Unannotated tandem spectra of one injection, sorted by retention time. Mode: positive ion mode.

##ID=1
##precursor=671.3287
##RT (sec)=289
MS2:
669.2780, 73
669.1943, 54
635.3248, 33
605.3882, 35
547.5148, 35
475.2349, 32
475.1526, 33
468.6613, 32
455.1353, 100
454.9303, 35
441.1152, 43
440.1163, 40
433.1520, 33
431.2332, 32
375.2120, 32
365.1336, 33
346.0669, 32
344.2128, 37
296.1907, 37
239.0898, 33
127.0459, 38
102.0715, 33
END

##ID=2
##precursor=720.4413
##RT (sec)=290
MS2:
718.4119, 12
717.4186, 10
694.3755, 11
609.2831, 9
598.6513, 10
581.6366, 12
505.0518, 10
434.1497, 24
433.1499, 100
404.1004, 21
403.1001, 41
373.0930, 10
331.1776, 10
313.1691, 10
298.0171, 10
291.2975, 9
289.2940, 17
288.2910, 85
244.2604, 10
177.1201, 11
159.9578, 9
128.0630, 9
END

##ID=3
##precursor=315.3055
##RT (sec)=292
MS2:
279.1934, 7
275.8548, 8
263.1691, 7
259.1672, 6
258.9194, 7
255.2558, 23
254.2472, 100
240.9470, 7
237.1202, 8
229.0520, 5
150.0629, 12
149.0591, 24
107.0478, 7
105.0349, 16
END

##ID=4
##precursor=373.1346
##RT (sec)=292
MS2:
371.2455, 73
358.0957, 53
356.2811, 69
343.0835, 51
339.0877, 61
315.0858, 61
300.0614, 86
285.0335, 82
272.0869, 76
269.0808, 100
269.0359, 71
268.0860, 51
245.0503, 51
239.0669, 57
211.0803, 49
207.1789, 71
197.0469, 49
180.0918, 49
153.0193, 49
147.0702, 49
135.0447, 55
132.0511, 49
END

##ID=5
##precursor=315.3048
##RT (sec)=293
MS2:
315.3007, 22
299.2798, 12
298.2734, 29
280.2639, 11
268.2669, 11
262.1831, 8
256.0896, 7
255.2494, 19
254.2484, 100
253.2058, 7
251.0654, 7
250.2567, 7
175.1530, 7
151.1071, 7
150.0637, 12
149.0611, 52
137.1088, 7
136.1236, 8
123.0421, 8
113.0602, 8
105.0320, 9
97.1020, 7
END

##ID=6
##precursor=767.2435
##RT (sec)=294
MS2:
398.1125, 2
397.1166, 8
396.1138, 34
395.2352, 3
395.1098, 100
380.0798, 3
366.0654, 4
365.0609, 17
350.0338, 2
END

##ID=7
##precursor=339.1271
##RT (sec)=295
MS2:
337.1038, 100
324.2889, 13
296.1598, 12
278.9609, 13
255.1059, 12
253.0159, 13
237.1876, 14
237.0927, 15
228.0998, 12
219.1690, 14
215.1465, 13
209.1467, 12
207.0759, 15
193.0818, 12
175.0756, 13
170.1167, 18
163.1468, 19
163.0753, 12
143.1094, 13
139.1111, 12
125.1038, 15
109.0627, 13
END

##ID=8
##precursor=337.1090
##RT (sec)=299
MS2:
337.1057, 100
335.2214, 19
321.1709, 7
291.1652, 11
273.0421, 8
254.2318, 8
233.1844, 6
228.0908, 8
197.1530, 6
167.1041, 8
165.1310, 7
153.1104, 8
141.0737, 9
121.0412, 8
115.0774, 7
105.0720, 6
END

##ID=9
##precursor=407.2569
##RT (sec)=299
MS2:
407.2544, 100
404.8308, 5
401.7167, 6
392.2220, 6
389.2419, 21
352.1962, 5
350.9958, 5
337.1671, 6
253.0760, 5
249.0815, 5
226.2181, 6
195.1010, 6
183.1032, 6
139.0502, 5
136.0795, 7
127.1154, 5
121.0392, 29
END

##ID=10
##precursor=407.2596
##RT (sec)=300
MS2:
407.2545, 100
405.2333, 4
401.1471, 4
397.2305, 4
390.2479, 9
389.2411, 27
359.2268, 4
354.8653, 5
345.2943, 4
324.9229, 4
269.1077, 3
262.0222, 4
261.1187, 4
251.1820, 4
247.1118, 4
225.0832, 3
213.9642, 3
157.1220, 4
122.0407, 3
121.0380, 9
119.0590, 3
93.0468, 6
END

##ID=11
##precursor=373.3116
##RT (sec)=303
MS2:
355.1800, 6
343.0702, 9
327.2997, 6
315.0825, 7
313.2465, 8
313.2068, 5
309.0732, 7
269.0718, 7
256.2541, 8
255.2517, 21
254.2479, 100
229.1189, 8
211.0284, 7
185.9903, 7
179.1033, 6
169.0837, 7
169.0139, 6
163.1011, 7
146.9979, 6
146.0824, 8
118.0848, 7
END

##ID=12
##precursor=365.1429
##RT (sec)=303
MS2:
363.2170, 100
346.1741, 59
322.1122, 72
320.1527, 69
319.2249, 63
255.1424, 69
249.9609, 59
249.1851, 59
202.9682, 69
181.0509, 78
172.1323, 69
149.1389, 78
147.0533, 63
133.0697, 63
END

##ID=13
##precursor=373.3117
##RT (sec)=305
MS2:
373.3070, 40
352.2299, 2
313.2148, 5
309.2690, 2
301.0969, 2
255.2491, 19
254.2485, 100
216.0691, 2
175.0661, 2
159.1392, 2
147.1088, 2
134.0900, 2
125.0971, 2
END

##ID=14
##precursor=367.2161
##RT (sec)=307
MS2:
365.1975, 7
365.1355, 100
364.2788, 6
306.2278, 6
292.1466, 5
274.2361, 6
243.1031, 10
218.0374, 7
213.0957, 5
209.1554, 5
195.1261, 5
194.0888, 5
193.1261, 7
171.0360, 7
163.0758, 7
END

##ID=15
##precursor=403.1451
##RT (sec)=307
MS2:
388.1158, 84
373.0918, 60
357.0599, 34
343.0403, 25
340.0507, 26
331.0895, 29
329.0670, 30
315.0488, 100
313.0746, 30
312.0664, 43
309.0418, 27
299.0579, 27
287.0565, 44
259.0610, 53
256.0696, 34
254.0574, 24
241.0529, 32
230.0573, 28
211.0233, 26
183.0309, 64
148.0531, 26
135.0436, 59
END

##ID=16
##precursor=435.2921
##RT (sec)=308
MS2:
435.2856, 100
419.2805, 5
418.2766, 8
417.2726, 16
311.2089, 6
302.9037, 5
270.1033, 5
241.1971, 5
210.1196, 5
207.1417, 5
197.0162, 7
180.0731, 6
145.1093, 5
135.0794, 8
130.0483, 7
121.0411, 9
119.0864, 15
113.0602, 5
108.0870, 6
105.0679, 5
97.1078, 5
94.0775, 6
END

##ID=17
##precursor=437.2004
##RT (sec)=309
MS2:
435.2808, 100
435.2096, 37
434.1278, 34
421.1364, 34
417.2774, 78
408.2059, 32
405.0187, 32
388.1807, 41
369.1365, 39
368.1593, 32
366.0604, 34
340.2698, 34
315.1956, 32
301.1140, 41
300.1093, 36
265.0818, 34
248.9654, 32
242.0840, 42
136.0864, 36
119.0824, 36
END

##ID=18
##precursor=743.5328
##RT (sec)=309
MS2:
331.3244, 3
330.3193, 17
329.3161, 75
269.2665, 15
268.2634, 100
END

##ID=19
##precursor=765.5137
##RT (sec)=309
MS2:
545.5485, 4
545.3116, 5
438.1980, 8
437.1946, 21
413.2423, 4
365.1419, 5
353.3350, 4
352.3020, 21
351.2981, 100
351.1820, 4
303.1252, 4
290.2462, 13
275.8317, 4
177.1133, 4
168.1052, 5
164.1081, 4
143.0855, 4
139.1111, 4
136.0725, 4
124.0519, 4
123.0707, 5
111.0755, 4
END

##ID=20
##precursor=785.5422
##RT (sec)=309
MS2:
373.3334, 2
372.3292, 22
371.3271, 83
270.2694, 3
269.2683, 19
268.2639, 100
211.2058, 3
END

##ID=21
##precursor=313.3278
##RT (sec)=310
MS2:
311.3351, 14
311.2493, 13
295.2810, 16
295.2276, 15
279.2302, 37
277.2202, 82
269.2638, 20
268.2637, 100
254.2487, 15
225.9818, 14
149.0587, 39
131.0887, 15
129.0684, 16
105.0375, 16
END

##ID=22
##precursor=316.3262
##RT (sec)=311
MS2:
314.3250, 61
301.2978, 37
300.2905, 66
282.2852, 57
279.2286, 24
269.2675, 23
263.2303, 23
254.2412, 45
161.1392, 33
149.0607, 100
142.0719, 24
116.9640, 23
116.0048, 27
106.0860, 27
96.0897, 27
END

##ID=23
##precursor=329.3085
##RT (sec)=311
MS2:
269.2666, 14
268.2640, 100
END

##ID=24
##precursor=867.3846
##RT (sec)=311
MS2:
819.6085, 6
798.8528, 7
672.2059, 8
654.8505, 8
537.2565, 6
455.3753, 7
455.1671, 27
454.1747, 14
453.2383, 7
453.1656, 100
450.2563, 8
438.1954, 10
437.1933, 6
371.2020, 7
370.1877, 6
203.1267, 7
191.0951, 8
184.0729, 7
173.1223, 9
161.1342, 6
143.1069, 7
109.0606, 7
END

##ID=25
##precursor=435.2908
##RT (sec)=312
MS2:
435.2853, 100
433.2234, 7
418.2805, 12
417.2751, 20
417.0785, 7
415.2777, 8
415.2026, 12
313.2534, 8
283.0433, 7
274.1338, 8
243.1709, 7
238.8806, 8
230.1190, 9
183.1838, 7
151.1633, 6
139.0454, 6
135.0857, 14
122.0428, 12
121.0421, 12
119.0851, 12
117.0693, 6
107.0879, 6
END

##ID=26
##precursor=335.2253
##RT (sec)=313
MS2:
320.1739, 70
319.2852, 63
318.2274, 63
308.8913, 63
299.1747, 63
280.2440, 80
279.0938, 67
271.2054, 67
258.1074, 80
244.1485, 70
235.2471, 67
223.9868, 67
215.1727, 90
201.0945, 70
195.1009, 100
152.1033, 73
151.0924, 67
149.0587, 63
147.1159, 63
145.1045, 63
133.1018, 80
121.0346, 73
END

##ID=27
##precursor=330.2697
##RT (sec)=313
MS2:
295.2297, 2
290.0128, 2
277.2147, 3
270.2694, 4
269.2679, 19
268.2627, 100
149.0596, 7
146.0664, 2
139.1087, 3
91.0515, 2
END

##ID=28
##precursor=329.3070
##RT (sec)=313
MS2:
327.1592, 2
295.2303, 4
277.2190, 3
270.2769, 2
269.2661, 21
268.2632, 100
149.0582, 5
END

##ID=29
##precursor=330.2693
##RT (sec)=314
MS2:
328.3601, 6
313.2006, 3
277.2198, 4
271.2774, 3
269.3130, 3
269.2672, 22
268.2638, 100
268.2114, 4
211.0225, 3
195.1370, 7
187.1498, 3
177.1291, 3
165.1207, 3
163.1493, 3
161.1367, 4
149.1364, 4
149.0600, 13
135.1140, 3
119.0828, 3
117.0715, 3
105.0740, 3
93.0755, 4
END

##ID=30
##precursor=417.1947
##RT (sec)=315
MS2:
415.2426, 4
415.2076, 10
371.2083, 4
361.0980, 4
335.2166, 4
273.1011, 4
198.1955, 4
172.1166, 4
147.0629, 7
142.0718, 4
135.0812, 13
133.0638, 4
130.0097, 4
129.0561, 6
121.0412, 4
120.0906, 13
119.0865, 100
110.1033, 4
108.0907, 4
105.0727, 3
103.0560, 3
91.0553, 3
END

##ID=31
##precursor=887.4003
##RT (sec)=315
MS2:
887.3889, 100
884.4351, 3
883.4296, 2
843.3475, 2
671.4637, 2
671.2946, 3
605.2409, 2
455.2776, 2
455.1861, 2
385.1430, 3
344.3209, 2
326.2860, 2
316.3186, 2
304.2233, 2
289.0317, 2
276.1421, 2
275.1519, 2
249.1159, 2
239.0865, 2
222.1221, 2
219.1336, 2
155.0673, 2
END

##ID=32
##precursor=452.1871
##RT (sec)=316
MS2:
444.1977, 29
437.3108, 30
386.0879, 30
368.2699, 28
361.1193, 45
343.1068, 32
342.1574, 34
337.1377, 33
305.8623, 26
292.1192, 33
291.0691, 45
273.0628, 100
265.1433, 28
254.0795, 26
251.0800, 61
241.1568, 26
221.1108, 26
205.1948, 29
193.1149, 28
173.0804, 26
155.0708, 55
149.0975, 32
END

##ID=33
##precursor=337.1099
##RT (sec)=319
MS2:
337.1049, 100
335.2191, 17
330.1868, 2
302.2153, 2
296.9778, 2
275.2573, 2
272.1523, 2
271.1300, 2
241.0734, 2
226.0773, 2
223.1039, 2
215.2017, 2
200.1426, 2
189.1104, 2
152.9405, 2
139.1509, 2
110.9791, 2
100.9337, 2
99.0827, 2
END

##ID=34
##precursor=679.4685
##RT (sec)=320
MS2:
677.3752, 7
676.3535, 8
645.4163, 8
579.0594, 8
522.7405, 8
433.9080, 8
397.0518, 8
366.1404, 23
365.1346, 100
354.2173, 7
339.1153, 7
338.1082, 12
337.1055, 41
319.1323, 7
315.8060, 7
275.1847, 8
245.1341, 7
221.1423, 7
177.1132, 7
175.1002, 8
148.9179, 7
97.0646, 7
END

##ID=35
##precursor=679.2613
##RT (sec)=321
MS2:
630.3579, 8
484.5241, 6
443.3307, 6
416.6888, 6
383.2570, 6
366.1392, 22
365.1949, 10
365.1354, 100
342.9927, 6
338.1085, 22
337.1041, 33
302.9417, 6
295.1819, 6
289.6811, 6
241.1352, 5
221.1424, 6
207.7888, 7
149.0636, 6
133.0834, 6
117.0909, 5
105.0353, 7
102.0674, 6
END

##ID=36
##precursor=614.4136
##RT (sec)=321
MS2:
578.0793, 6
553.3215, 6
484.6992, 7
473.9395, 6
332.0500, 6
317.0687, 5
301.2946, 26
300.2903, 67
299.9972, 6
284.2820, 6
283.2801, 12
282.2805, 100
269.0717, 6
265.2696, 5
264.2644, 8
263.0755, 5
252.2684, 8
240.2654, 7
226.1014, 7
154.0959, 6
149.0580, 15
130.0913, 5
END

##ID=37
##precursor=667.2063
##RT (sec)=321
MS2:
665.2980, 5
664.9165, 4
653.3860, 4
637.5411, 4
534.9386, 4
510.2029, 4
495.1991, 4
409.0699, 4
370.2029, 4
356.0786, 5
355.0742, 16
354.0800, 28
353.2011, 4
353.0790, 100
337.1127, 4
237.1262, 4
219.0394, 4
203.0814, 4
199.1735, 5
149.0602, 7
125.9368, 4
105.0332, 6
END

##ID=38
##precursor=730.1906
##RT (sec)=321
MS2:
570.2048, 8
448.0736, 11
436.0829, 7
435.0782, 15
434.0764, 100
417.0659, 30
416.2020, 7
416.0655, 78
346.0778, 8
339.9911, 7
310.0595, 6
284.0683, 12
255.1613, 8
247.0273, 7
197.0110, 19
179.0001, 9
160.9915, 12
155.0847, 6
150.0647, 8
149.0602, 27
105.0327, 12
87.9762, 6
END

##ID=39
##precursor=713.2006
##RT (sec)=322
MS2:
545.1540, 7
419.0923, 8
418.0944, 7
417.0846, 44
401.0822, 17
400.0764, 19
399.0758, 100
389.0874, 8
382.0748, 6
363.2169, 6
348.7088, 9
280.0578, 7
249.0427, 6
197.0110, 20
183.0466, 7
179.0002, 12
161.9972, 7
160.9961, 12
149.0597, 33
147.0654, 7
119.0872, 7
117.0006, 7
END

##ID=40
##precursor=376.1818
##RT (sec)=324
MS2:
374.3257, 5
360.1617, 3
349.2323, 2
341.2242, 2
337.2435, 2
303.0974, 2
298.1508, 3
260.1877, 2
255.2315, 6
249.1459, 4
177.1265, 3
150.0650, 21
149.0601, 100
149.0295, 3
145.1548, 3
143.0760, 2
107.0415, 3
106.0351, 2
105.0347, 24
END

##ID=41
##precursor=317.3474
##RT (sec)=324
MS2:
315.1987, 2
271.2872, 2
270.2633, 3
267.0177, 2
187.1525, 3
153.1693, 2
151.0688, 3
150.0632, 16
149.0606, 100
147.1208, 2
143.1307, 2
123.1170, 3
113.0623, 2
106.9963, 3
106.0852, 3
106.0364, 3
105.0340, 24
100.0727, 2
99.0926, 2
END

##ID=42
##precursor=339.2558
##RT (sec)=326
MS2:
337.2335, 4
337.1046, 100
253.1176, 2
212.0842, 3
163.0755, 2
141.9580, 2
105.0332, 3
END

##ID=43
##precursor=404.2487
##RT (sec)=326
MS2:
402.2385, 8
344.6846, 7
323.1582, 10
289.0688, 6
245.1382, 8
239.1510, 12
238.1508, 18
237.1492, 94
229.9409, 10
207.0786, 6
192.1086, 19
191.1067, 100
174.0992, 7
173.0974, 6
162.0970, 6
161.0970, 11
146.0952, 6
135.0807, 43
115.0496, 7
108.9754, 6
107.0502, 17
95.0547, 7
END

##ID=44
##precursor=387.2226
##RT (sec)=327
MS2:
369.2041, 11
367.2062, 9
366.1769, 12
343.1646, 10
342.1344, 18
341.1316, 24
335.1985, 8
305.1071, 11
283.2822, 10
254.2497, 9
238.1510, 21
237.1505, 50
192.1089, 17
191.1064, 100
173.0948, 40
163.1112, 7
163.0731, 8
158.0700, 9
135.0794, 16
133.0674, 8
129.0706, 8
107.0498, 12
END

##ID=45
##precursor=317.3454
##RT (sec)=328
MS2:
299.2573, 7
298.3115, 8
253.2594, 10
214.1910, 8
161.1316, 9
152.0543, 8
150.0634, 14
149.0607, 100
147.0798, 9
125.0615, 10
111.0545, 10
107.0848, 8
105.0337, 37
97.9678, 7
END

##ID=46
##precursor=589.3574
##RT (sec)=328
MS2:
537.2725, 7
487.2324, 7
466.6961, 8
353.2154, 6
339.1646, 7
325.1342, 7
311.1248, 12
308.1580, 7
307.1449, 6
306.1766, 6
290.1466, 15
289.1455, 100
285.1847, 7
265.1400, 6
175.0950, 7
164.0215, 7
158.1124, 6
149.0963, 6
137.0901, 7
126.0640, 7
125.0926, 7
120.9603, 10
END

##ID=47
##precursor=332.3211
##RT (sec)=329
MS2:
332.3185, 20
299.1575, 6
297.2555, 6
295.1888, 6
270.2731, 6
269.8549, 5
269.2665, 17
264.1342, 5
243.0872, 5
235.2075, 7
227.0171, 5
224.0671, 6
223.1723, 7
223.0628, 6
208.1701, 6
169.1198, 6
151.0655, 6
150.1384, 7
150.0616, 14
149.0601, 100
106.0360, 6
105.0364, 16
END

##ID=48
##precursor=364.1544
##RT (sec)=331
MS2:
348.2470, 96
342.1205, 100
327.2705, 72
323.1104, 80
321.2028, 84
307.1431, 88
305.1063, 88
302.2396, 92
243.0946, 76
238.2234, 76
237.2272, 80
229.1097, 76
190.9466, 80
190.0712, 88
188.1165, 92
170.0829, 76
164.0825, 88
163.1543, 88
136.9249, 76
134.9892, 92
110.1012, 92
109.0647, 76
END

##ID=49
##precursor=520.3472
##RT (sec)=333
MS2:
507.5020, 21
502.3847, 6
458.4859, 6
451.4929, 6
413.2259, 6
337.1106, 9
300.7171, 6
297.1868, 6
275.2012, 7
258.1156, 9
226.0803, 7
207.1501, 6
185.0803, 14
184.0734, 100
167.1167, 6
126.0036, 6
124.9978, 12
117.0886, 6
111.1152, 5
106.0339, 6
105.0306, 6
98.9867, 11
END

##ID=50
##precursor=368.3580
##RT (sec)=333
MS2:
368.3526, 100
366.2607, 5
366.1374, 22
358.7141, 5
356.6573, 4
349.2359, 5
348.2928, 6
312.1317, 7
311.1208, 5
308.8632, 4
267.1606, 5
263.2495, 5
235.0824, 5
229.1909, 4
223.1305, 5
201.1593, 5
197.1193, 4
102.0935, 4
END

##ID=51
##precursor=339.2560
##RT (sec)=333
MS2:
337.2336, 14
337.1448, 8
337.1042, 100
317.1834, 15
296.2946, 6
281.2032, 7
278.0283, 7
94.0755, 8
91.0534, 7
END

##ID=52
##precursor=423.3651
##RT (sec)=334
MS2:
423.3622, 15
421.3400, 8
420.3287, 6
409.3176, 5
402.1731, 5
386.3846, 7
381.0647, 6
352.0951, 6
339.2548, 5
337.1776, 6
321.2963, 41
320.2946, 100
319.3063, 6
315.2056, 6
311.1245, 6
262.2569, 6
254.1713, 6
239.1571, 6
226.1461, 6
221.0891, 6
210.9184, 6
210.8867, 6
END

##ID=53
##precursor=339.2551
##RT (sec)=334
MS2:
337.3127, 6
337.2382, 11
337.1915, 6
337.1053, 100
317.1799, 5
299.1734, 7
267.1898, 6
267.1248, 8
249.1942, 7
230.0977, 6
183.0007, 6
182.9631, 6
181.0935, 7
148.1256, 6
END

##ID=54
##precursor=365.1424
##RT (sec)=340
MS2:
365.1376, 100
363.1719, 5
363.1029, 7
346.1108, 6
343.1619, 6
326.1508, 7
325.3398, 6
325.1404, 9
285.2719, 6
221.7577, 7
212.0055, 8
198.1478, 8
142.9351, 7
107.0538, 7
END

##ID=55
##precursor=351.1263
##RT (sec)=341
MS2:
349.1979, 100
335.2792, 50
331.2959, 56
331.2677, 66
331.2315, 72
314.3062, 62
303.2564, 75
294.2056, 72
243.2110, 62
231.1907, 62
174.0704, 59
173.1535, 62
133.1017, 72
127.1488, 62
105.0352, 59
END

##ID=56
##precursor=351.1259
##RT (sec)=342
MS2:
349.2180, 41
349.1356, 45
333.2368, 57
331.2400, 89
315.1809, 43
312.1914, 43
307.2415, 43
294.1988, 77
291.1934, 43
261.2148, 48
255.8698, 48
253.2171, 57
228.0756, 52
215.1317, 43
181.0534, 43
173.1514, 84
167.1450, 48
149.1266, 52
147.0797, 48
137.1296, 43
135.1162, 100
117.0951, 57
END

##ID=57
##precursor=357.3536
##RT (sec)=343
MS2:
355.3706, 3
298.3010, 3
297.2992, 17
296.2947, 100
163.0766, 9
105.0339, 3
END

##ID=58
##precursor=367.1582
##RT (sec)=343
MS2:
367.1540, 29
365.1356, 100
349.1841, 5
333.2357, 10
327.0334, 6
325.1484, 5
309.1779, 5
297.0807, 6
243.1019, 5
239.0650, 6
209.1121, 6
153.0562, 6
144.8603, 6
141.0972, 6
END

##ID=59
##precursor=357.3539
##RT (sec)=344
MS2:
355.2806, 5
355.1615, 3
309.1789, 2
298.3061, 4
297.3526, 3
297.2972, 19
296.2945, 100
163.0748, 10
152.1573, 2
105.0339, 9
END

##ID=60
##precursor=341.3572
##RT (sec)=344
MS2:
339.1118, 18
338.3398, 16
297.2993, 24
296.2935, 38
272.0278, 16
267.8956, 16
259.0953, 17
258.2479, 16
256.2358, 16
254.2443, 21
245.2245, 16
233.1387, 19
225.1517, 16
216.1273, 17
168.1026, 17
163.0766, 100
146.0737, 16
115.0857, 17
106.0381, 21
105.0328, 49
END

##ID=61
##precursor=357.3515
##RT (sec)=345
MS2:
357.3465, 53
355.2874, 16
355.1550, 9
337.2618, 6
297.2952, 38
297.1562, 8
296.2975, 100
296.1585, 6
236.2484, 6
235.2014, 6
232.2107, 7
207.1044, 6
189.0913, 7
163.0776, 28
137.0994, 6
117.0715, 6
111.1132, 6
107.0704, 7
105.0363, 6
97.9678, 6
END

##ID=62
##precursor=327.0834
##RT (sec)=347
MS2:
303.2877, 34
289.1573, 29
286.2871, 26
285.2802, 100
268.2623, 49
259.2232, 34
226.0654, 57
215.0229, 38
213.1505, 31
175.1449, 48
168.0588, 49
165.1615, 33
159.1139, 36
152.0613, 26
145.0661, 31
142.9380, 34
140.1447, 36
139.0501, 33
123.0442, 34
121.1024, 44
109.1021, 33
95.0867, 33
END

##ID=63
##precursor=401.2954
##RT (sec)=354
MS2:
399.3137, 42
373.1454, 34
355.1443, 100
346.1151, 31
337.2147, 31
337.1336, 28
296.2934, 30
238.1788, 36
235.1406, 33
211.1469, 33
183.1786, 28
172.1167, 33
163.0813, 25
130.0778, 31
119.0829, 28
END

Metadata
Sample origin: Homo sapiens
Instrument: maXis
Material: skin swab
Dataset: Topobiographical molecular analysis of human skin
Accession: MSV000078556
